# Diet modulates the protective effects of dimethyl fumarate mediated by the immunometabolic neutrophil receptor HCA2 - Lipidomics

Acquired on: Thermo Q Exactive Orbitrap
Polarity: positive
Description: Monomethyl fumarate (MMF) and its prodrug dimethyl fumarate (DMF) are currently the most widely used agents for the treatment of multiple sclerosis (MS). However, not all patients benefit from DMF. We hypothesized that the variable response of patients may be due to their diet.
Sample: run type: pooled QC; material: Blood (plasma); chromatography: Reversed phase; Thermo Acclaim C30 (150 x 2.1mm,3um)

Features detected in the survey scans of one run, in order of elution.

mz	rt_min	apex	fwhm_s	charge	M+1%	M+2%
794.7194	18.65	2.4e5	10	-	-	-
828.5921	18.65	2.2e5	10	-	-	-
918.8101	18.65	2.2e5	14	-	-	-
910.7472	18.65	2.2e5	16	-	-	-
799.6015	18.65	2.0e5	8	-	-	-
879.5893	18.65	1.8e5	10	-	-	-
774.8369	18.65	1.7e5	16	-	-	-
960.7613	18.65	1.6e5	16	-	-	-
605.6036	18.65	1.6e5	22	-	-	-
622.8897	18.65	1.3e5	24	-	-	-
840.7046	18.68	2.4e6	8	1	53	24
845.6605	18.68	1.4e6	10	1	56	20
921.5616	18.68	6.5e5	8	1	39	-
802.5747	18.68	5.8e5	8	1	49	-
853.5735	18.68	4.1e5	12	1	55	-
779.6857	18.68	3.3e5	12	-	-	-
947.5769	18.68	3.1e5	8	1	60	-
801.5726	18.68	2.7e5	10	-	-	-
1566.2825	18.68	2.6e5	8	-	-	-
940.7353	18.68	2.6e5	12	-	-	-
909.6932	18.68	1.2e5	22	-	-	-
916.7371	18.71	2.0e6	16	1	62	30
549.4862	18.71	1.4e6	8	1	40	-
1277.3512	18.71	1.0e6	10	1	125	105
1276.3502	18.71	7.5e5	9	-	-	-
524.4748	18.71	5.6e5	10	-	-	-
1354.2031	18.71	2.9e5	14	1	103	-
923.7647	18.71	2.7e5	27	-	-	-
1592.2976	18.71	2.7e5	12	1	120	-
961.7681	18.71	2.2e5	14	-	-	-
577.5727	18.71	1.8e5	19	-	-	-
897.7486	18.73	3.7e5	19	1	48	-
659.5924	18.73	1.7e5	13	-	-	-
411.3451	18.73	1.7e5	7	-	-	-
660.5976	18.73	1.3e5	8	-	-	-
1490.2550	18.76	1.2e6	8	1	84	51
863.6722	18.76	1.5e5	10	-	-	-
866.8671	18.76	1.4e5	10	-	-	-
595.4698	18.76	1.0e5	7	-	-	-
547.4706	18.80	2.1e6	10	1	37	-
1516.2708	18.80	5.8e5	7	1	100	47
577.5175	18.80	2.3e5	12	1	31	-
884.7333	18.80	2.1e5	9	-	-	-
1642.3182	18.80	1.8e5	9	1	104	-
837.6175	18.80	1.6e5	7	-	-	-
889.6874	18.80	1.6e5	9	-	-	-
747.6499	18.80	1.1e5	8	-	-	-
785.6044	18.82	1.3e6	10	1	64	28
814.6898	18.82	5.9e5	12	-	-	-
819.6450	18.82	4.9e5	12	1	64	-
636.6638	18.82	2.6e5	10	1	51	-
1745.3689	18.82	2.2e5	7	-	-	-
1694.3455	18.82	2.1e5	7	1	129	76
603.5327	18.82	1.4e5	19	-	-	-
806.6951	18.82	1.4e5	8	1	53	-
551.5022	18.82	1.3e5	10	-	-	-
1744.3611	18.82	1.2e5	7	-	-	-
1645.3339	18.82	1.2e5	8	-	-	-
790.6902	18.85	4.4e6	12	1	55	17
795.6455	18.85	4.1e6	10	1	53	16
1013.6971	18.85	1.5e6	8	1	62	31
963.6816	18.85	1.1e6	13	1	68	28
601.5174	18.85	4.1e5	12	1	38	-
575.5017	18.85	3.3e5	22	-	-	-
491.4084	18.85	2.8e5	10	1	29	-
633.5782	18.85	2.2e5	16	1	56	-
647.5012	18.85	2.0e5	8	1	39	-
1543.2897	18.85	1.8e5	8	1	58	-
848.6655	18.85	1.3e5	16	-	-	-
658.6451	18.85	1.0e5	8	-	-	-
811.6210	18.88	3.4e5	10	1	61	-
984.7759	18.88	2.5e5	10	1	51	30
1034.7910	18.88	2.0e5	10	1	82	-
685.5508	18.91	2.1e5	28	1	49	-
1042.7889	18.91	1.1e5	9	-	-	-
1568.3033	18.93	1.8e5	9	1	107	74
519.4399	18.97	2.1e6	19	1	34	-
599.5025	18.97	1.4e6	10	1	46	-
799.6806	18.97	1.0e6	10	1	57	15
1620.3356	18.97	5.3e5	9	1	116	68
896.7393	18.97	2.1e5	17	-	-	-
889.6498	18.97	2.0e5	10	1	60	-
1747.3863	18.97	1.6e5	9	-	-	-
887.6515	18.97	1.6e5	23	-	-	-
782.5681	18.97	1.3e5	42	-	-	-
837.6357	18.99	2.1e6	10	1	55	21
858.7281	18.99	4.0e5	17	1	57	-
711.5679	18.99	3.5e5	10	1	52	-
700.6568	18.99	1.9e5	11	1	70	-
1025.6243	18.99	1.1e5	9	1	83	-
660.6642	18.99	1.0e5	10	-	-	-
934.7591	18.99	9.9e4	24	-	-	-
936.7649	19.02	2.6e5	13	1	58	-
941.7220	19.02	2.3e5	10	-	-	-
316.1878	19.02	1.9e5	104	-	-	-
869.7224	19.02	1.7e5	13	-	-	-
844.7397	19.02	1.6e5	7	1	42	-
1217.3865	19.07	1.4e6	10	1	111	81
1216.3856	19.07	1.1e6	10	-	-	-
1350.3707	19.07	8.1e5	8	1	115	-
